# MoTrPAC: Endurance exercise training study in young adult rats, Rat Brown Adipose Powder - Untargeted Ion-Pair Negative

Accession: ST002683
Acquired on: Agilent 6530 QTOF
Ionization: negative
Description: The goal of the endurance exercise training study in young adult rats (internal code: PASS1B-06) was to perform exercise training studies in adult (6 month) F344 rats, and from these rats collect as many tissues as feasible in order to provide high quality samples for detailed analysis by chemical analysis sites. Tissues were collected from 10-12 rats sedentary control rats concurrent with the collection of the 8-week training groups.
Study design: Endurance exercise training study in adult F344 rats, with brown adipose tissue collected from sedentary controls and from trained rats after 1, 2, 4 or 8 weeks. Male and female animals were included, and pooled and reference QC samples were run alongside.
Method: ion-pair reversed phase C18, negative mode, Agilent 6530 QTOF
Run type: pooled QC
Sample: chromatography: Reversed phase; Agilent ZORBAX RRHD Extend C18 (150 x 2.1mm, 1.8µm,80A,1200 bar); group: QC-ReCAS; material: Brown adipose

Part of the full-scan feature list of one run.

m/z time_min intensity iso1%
460.191 7.74 2.5e3 -
261.030 7.74 2.3e3 -
554.149 7.74 2.0e3 -
578.165 7.74 2.0e3 -
564.976 7.74 1.9e3 -
686.975 7.74 1.9e3 -
223.021 7.75 4.3e3 -
511.018 7.75 3.6e3 -
604.974 7.75 3.4e3 -
669.006 7.75 2.6e3 -
638.972 7.75 2.2e3 -
467.023 7.75 2.1e3 -
399.985 7.75 2.0e3 -
620.991 7.75 1.9e3 -
525.957 7.75 1.8e3 -
215.924 7.77 3.0e3 -
390.001 7.77 2.7e3 -
457.149 7.77 2.3e3 -
401.959 7.77 2.2e3 -
501.959 7.77 2.1e3 -
436.947 7.77 1.7e3 -
425.974 7.78 4.4e3 -
319.953 7.78 2.4e3 -
589.978 7.78 2.2e3 -
472.003 7.78 2.0e3 -
375.148 7.78 1.9e3 -
428.945 7.78 1.8e3 -
219.978 7.80 7.0e3 -
383.985 7.80 4.2e3 -
343.971 7.80 4.2e3 -
507.976 7.80 3.9e3 -
237.951 7.80 3.2e3 -
465.987 7.80 2.8e3 -
179.965 7.80 1.9e3 -
486.932 7.80 1.7e3 -
222.952 7.82 3.2e3 -
319.957 7.82 2.3e3 -
583.963 7.83 1.9e3 -
240.925 7.85 1.9e3 -
393.118 7.88 1.9e3 -
509.017 7.90 2.6e3 -
405.031 7.92 6.8e3 15
337.045 7.92 4.9e3 -
429.988 7.92 4.6e3 -
427.014 7.92 3.9e3 -
1015.066 7.92 3.1e3 44
661.081 7.92 2.9e3 -
505.973 7.92 2.5e3 -
438.970 7.92 2.4e3 -
78.959 7.92 1.9e3 -
481.013 7.92 1.9e3 -
441.946 7.92 1.8e3 -
571.941 7.92 1.8e3 -
754.024 7.93 6.2e3 28
420.998 7.93 5.8e3 -
422.954 7.93 5.4e3 -
492.985 7.93 5.4e3 20
993.083 7.93 5.4e3 29
971.100 7.93 4.4e3 40
486.966 7.93 4.4e3 17
423.970 7.93 3.8e3 -
503.000 7.93 3.5e3 19
386.025 7.93 3.3e3 -
748.007 7.93 3.3e3 22
839.004 7.93 2.7e3 -
832.984 7.93 2.4e3 -
302.003 7.93 1.9e3 -
577.962 7.95 3.1e3 -
671.076 8.02 5.6e3 29
686.086 8.03 3.2e3 33
432.017 8.05 6.3e3 17
725.109 8.05 4.7e3 28
732.080 8.05 3.9e3 21
717.069 8.05 2.4e3 30
747.090 8.05 2.2e3 -
384.032 8.05 2.1e3 -
369.021 8.05 2.1e3 -
1058.144 8.05 2.0e3 -
446.966 8.05 2.0e3 -
454.000 8.05 1.8e3 -
817.056 8.05 1.8e3 -
447.028 8.07 6.2e3 13
410.035 8.07 3.0e3 -
326.193 8.08 2.7e3 -
243.899 8.25 2.7e3 -
735.793 8.28 2.2e3 -
650.814 8.28 1.8e3 -
225.927 8.33 6.0e3 -
231.943 8.35 2.3e3 -
571.853 8.37 2.3e3 -
401.898 8.37 2.3e3 -
358.198 8.40 2.6e3 30
486.876 8.42 1.7e3 -
480.860 8.43 2.0e3 -
565.836 8.45 1.9e3 -
360.073 8.52 4.3e3 -
517.013 8.53 1.9e3 -
464.977 8.53 1.8e3 -
1078.132 8.55 7.1e3 43
1055.200 8.55 6.8e3 33
794.060 8.55 6.6e3 28
444.026 8.55 6.3e3 -
504.044 8.55 5.9e3 18
885.056 8.55 5.5e3 37
513.036 8.55 5.2e3 21
707.136 8.55 5.1e3 -
587.148 8.55 4.7e3 20
368.038 8.55 4.3e3 -
791.087 8.55 4.0e3 34
1163.102 8.55 3.9e3 46
879.038 8.55 3.9e3 29
1169.123 8.55 3.9e3 51
793.044 8.55 3.7e3 -
1077.182 8.55 3.7e3 -
507.019 8.55 3.4e3 28
730.119 8.55 3.0e3 -
737.082 8.55 2.8e3 31
813.070 8.55 2.7e3 -
461.997 8.55 2.6e3 -
453.015 8.55 2.3e3 -
78.959 8.55 2.1e3 -
535.018 8.55 1.9e3 -
499.989 8.55 1.7e3 -
1054.201 8.55 1.7e3 -
1062.663 8.55 1.7e3 -
437.214 8.57 6.5e3 18
510.061 8.57 6.0e3 17
509.994 8.57 4.6e3 19
300.107 8.57 4.6e3 17
450.040 8.57 3.6e3 -
815.026 8.57 3.2e3 -
526.027 8.57 2.9e3 22
443.985 8.57 2.5e3 -
964.016 8.57 2.2e3 27
1096.101 8.57 2.0e3 64
1162.086 8.57 2.0e3 -
485.974 8.57 1.9e3 -
1081.138 8.57 1.8e3 -
749.040 8.57 1.7e3 -
100.933 8.57 1.7e3 -
337.018 8.57 1.7e3 -
816.040 8.58 3.0e3 -
130.944 8.60 5.0e3 -
600.988 8.60 4.0e3 -
1011.310 8.60 3.4e3 -
530.958 8.60 3.1e3 -
594.971 8.60 2.8e3 -
532.043 8.60 2.8e3 -
325.107 8.60 2.6e3 -
970.034 8.60 2.5e3 -
132.923 8.60 2.4e3 -
529.002 8.60 2.3e3 -
274.023 8.60 1.9e3 -
679.949 8.62 1.8e3 -
309.113 8.65 3.1e3 -
115.921 8.65 2.1e3 -
161.913 8.67 5.2e3 -
116.928 8.67 2.9e3 -
685.966 8.67 2.6e3 -
143.991 8.70 3.2e3 -
383.984 8.70 1.9e3 -
243.899 8.75 1.9e3 -
571.853 8.80 2.2e3 -
222.952 8.80 2.1e3 -
231.943 8.83 1.7e3 -
225.926 8.87 4.5e3 -
401.899 8.90 2.1e3 -
650.813 8.90 2.0e3 -
565.837 8.90 1.7e3 -
280.159 8.98 2.4e3 -
316.921 8.98 1.8e3 -
328.045 9.00 3.0e3 -
656.831 9.00 1.7e3 -
958.206 9.05 5.9e3 54
980.188 9.05 3.7e3 57
756.051 9.05 2.8e3 -
740.086 9.07 4.8e3 30
667.065 9.07 4.4e3 28
734.067 9.07 4.1e3 35
677.089 9.07 3.6e3 22
844.358 9.07 2.6e3 50
733.051 9.07 2.2e3 -
847.045 9.07 2.1e3 -
939.202 9.08 1.8e3 69
773.197 9.10 3.9e3 45
762.067 9.10 2.7e3 43
57.977 9.10 2.1e3 -
978.979 9.10 1.8e3 -
728.158 9.10 1.8e3 22
671.073 9.12 2.5e3 -
661.126 9.12 2.1e3 31
395.089 9.13 2.3e3 -
576.107 9.15 2.9e3 15
117.019 9.18 3.2e3 -
571.854 9.18 2.0e3 -
338.066 9.20 2.1e3 -
401.899 9.20 2.0e3 -
712.161 9.23 4.1e3 37
714.115 9.23 2.4e3 39
822.180 9.23 2.4e3 39
844.161 9.23 2.2e3 -
536.069 9.25 4.7e3 25
210.028 9.25 2.5e3 -
421.064 9.25 2.4e3 -
443.046 9.25 1.9e3 -
78.959 9.27 1.8e3 -
219.977 9.30 2.8e3 -
698.118 9.33 4.7e3 25
161.914 9.33 3.7e3 -
486.876 9.33 2.3e3 -
614.141 9.35 5.2e3 44
841.963 9.36 3.5e3 -
883.239 9.36 2.3e3 -
756.985 9.38 5.2e3 -
1175.068 9.38 4.9e3 35
665.990 9.38 3.9e3 -
622.070 9.38 2.8e3 -
1197.050 9.38 2.6e3 30
750.968 9.38 2.4e3 -
650.028 9.40 4.0e3 24
706.001 9.40 2.6e3 -
876.971 9.40 2.0e3 25
707.015 9.41 6.6e3 24
704.042 9.41 3.0e3 -
791.994 9.41 2.7e3 38
710.058 9.41 2.5e3 -
839.091 9.41 1.7e3 -
726.031 9.41 1.7e3 -
967.968 9.43 1.9e3 31
798.012 9.45 7.4e3 19
882.989 9.45 4.1e3 -
924.266 9.45 2.4e3 44
535.038 9.46 3.4e3 -
386.033 9.48 5.3e3 31
174.041 9.50 3.5e3 -
259.018 9.50 2.6e3 -
431.033 9.53 1.9e3 -
673.053 9.56 1.9e3 35
565.837 9.56 1.9e3 -
735.791 9.56 1.8e3 -
225.927 9.58 3.9e3 -
231.944 9.58 2.4e3 -
656.831 9.58 2.1e3 -
741.809 9.58 1.9e3 -
571.853 9.60 3.4e3 -
486.877 9.60 2.7e3 -
401.899 9.60 2.5e3 -
161.914 9.61 4.6e3 -
1139.119 9.66 7.4e3 36
1117.137 9.66 6.8e3 38
750.001 9.66 4.7e3 28
834.980 9.66 3.3e3 17
1161.099 9.68 4.2e3 32
788.068 9.68 3.2e3 32
810.050 9.68 2.7e3 39
659.009 9.68 2.6e3 -
382.101 9.68 2.3e3 -
919.958 9.68 2.3e3 20
876.257 9.68 1.7e3 44
590.091 9.70 3.3e3 26
442.018 9.71 4.0e3 -
160.044 9.71 3.3e3 -
245.021 9.71 3.2e3 -
408.131 9.73 2.5e3 44
487.975 9.75 3.0e3 -
132.925 9.76 1.9e3 -
59.015 9.78 6.4e3 -
137.039 9.78 4.8e3 -
369.277 9.78 4.3e3 32
827.045 9.78 3.0e3 -
375.226 9.78 2.2e3 -
357.090 9.80 3.7e3 -
119.036 9.80 2.2e3 -
620.021 9.80 1.8e3 22
840.035 9.81 3.6e3 -
862.019 9.81 2.1e3 -
216.910 9.83 2.6e3 -
194.929 9.83 2.2e3 -
456.809 9.85 2.1e3 -
361.129 9.88 3.1e3 21
784.068 9.88 2.8e3 23
686.099 9.90 3.3e3 -
523.990 9.91 3.6e3 -
545.973 9.91 3.3e3 -
973.001 9.91 2.1e3 25
448.004 9.93 7.0e3 -
702.937 9.93 3.0e3 19
918.997 9.93 2.1e3 -
526.965 9.93 2.0e3 -
617.959 9.95 4.8e3 21
897.016 9.95 4.2e3 32
441.041 9.95 2.8e3 -
695.951 9.96 1.7e3 -
674.084 10.06 2.7e3 34
684.139 10.10 3.1e3 -
916.209 10.11 1.9e3 40
493.106 10.11 1.8e3 -
115.920 10.16 2.0e3 -
399.099 10.20 1.9e3 -
723.871 10.23 2.9e3 -
786.868 10.23 2.3e3 -
448.004 10.26 1.9e3 -
222.952 10.26 1.7e3 -
326.193 10.28 3.5e3 -
219.978 10.30 2.5e3 -
143.991 10.31 2.6e3 -
124.984 10.33 4.8e3 -
443.251 10.35 2.5e3 25
507.122 10.35 1.7e3 -
430.112 10.38 2.3e3 -
764.556 10.40 2.6e3 -
996.741 10.40 2.0e3 -
509.039 10.40 1.7e3 -
303.084 10.41 6.1e3 15
325.064 10.41 3.6e3 -
285.073 10.43 3.2e3 -
388.061 10.43 2.7e3 -
141.017 10.43 2.7e3 -
911.764 10.43 2.6e3 -
653.156 10.45 1.7e3 -
826.787 10.51 3.0e3 -
172.991 10.53 6.0e3 -
721.868 10.53 3.2e3 -
551.912 10.53 2.9e3 -
636.889 10.53 2.3e3 -
132.923 10.53 2.1e3 -
212.002 10.55 7.5e3 -
665.103 10.55 3.0e3 29
296.980 10.55 2.7e3 -
466.934 10.55 2.6e3 -
580.126 10.55 2.4e3 -
750.082 10.55 1.7e3 -
1059.398 10.56 6.3e3 67
530.038 10.56 6.1e3 39
509.072 10.56 5.4e3 23
792.220 10.56 4.7e3 44
813.185 10.56 4.5e3 49
1160.342 10.56 3.6e3 50
443.065 10.56 3.2e3 29
789.244 10.56 2.2e3 -
143.087 10.56 2.1e3 -
880.239 10.56 2.1e3 48
1047.155 10.56 2.1e3 49
493.096 10.56 2.0e3 39
443.109 10.56 1.9e3 -
591.143 10.56 1.8e3 -
968.191 10.58 6.3e3 52
770.023 10.58 6.2e3 28
877.198 10.58 6.1e3 35
509.140 10.58 5.4e3 33
527.046 10.58 5.0e3 38
512.115 10.58 4.9e3 42
1053.168 10.58 4.1e3 56
855.000 10.58 3.4e3 34
679.028 10.58 3.2e3 47
962.175 10.58 3.2e3 50
877.261 10.58 2.8e3 -
550.069 10.58 2.0e3 -
774.199 10.58 2.0e3 55
506.099 10.58 1.9e3 -
594.051 10.60 4.4e3 -
764.006 10.60 3.2e3 22
130.944 10.60 2.6e3 -
503.124 10.60 2.6e3 35
848.983 10.60 1.9e3 -
231.943 10.61 5.0e3 -
432.126 10.63 4.2e3 26
650.814 10.63 3.8e3 -
565.837 10.63 3.5e3 -
602.081 10.63 2.2e3 -
316.921 10.65 7.4e3 -
225.926 10.65 6.7e3 -
395.882 10.65 3.7e3 -
735.792 10.65 2.6e3 -
429.153 10.65 2.5e3 -
820.769 10.65 2.5e3 -
905.746 10.65 2.2e3 -
480.860 10.65 2.0e3 -
707.968 10.66 5.1e3 -
622.990 10.66 3.8e3 19
877.922 10.66 3.8e3 21
792.945 10.66 3.7e3 -
685.985 10.66 2.8e3 -
962.900 10.66 2.5e3 34
1047.878 10.68 2.0e3 -
990.725 10.70 1.7e3 -
283.082 10.71 2.1e3 -
806.131 10.73 4.0e3 50
525.034 10.73 2.7e3 41
1061.065 10.73 2.0e3 38
891.110 10.75 3.9e3 53
976.086 10.75 2.4e3 42
869.126 10.75 2.3e3 41
1146.043 10.75 1.9e3 -
612.947 10.81 2.1e3 -
505.988 10.85 6.0e3 -
480.114 10.85 4.6e3 33
527.970 10.85 2.5e3 -
417.119 10.86 6.3e3 33
497.076 10.96 2.4e3 -
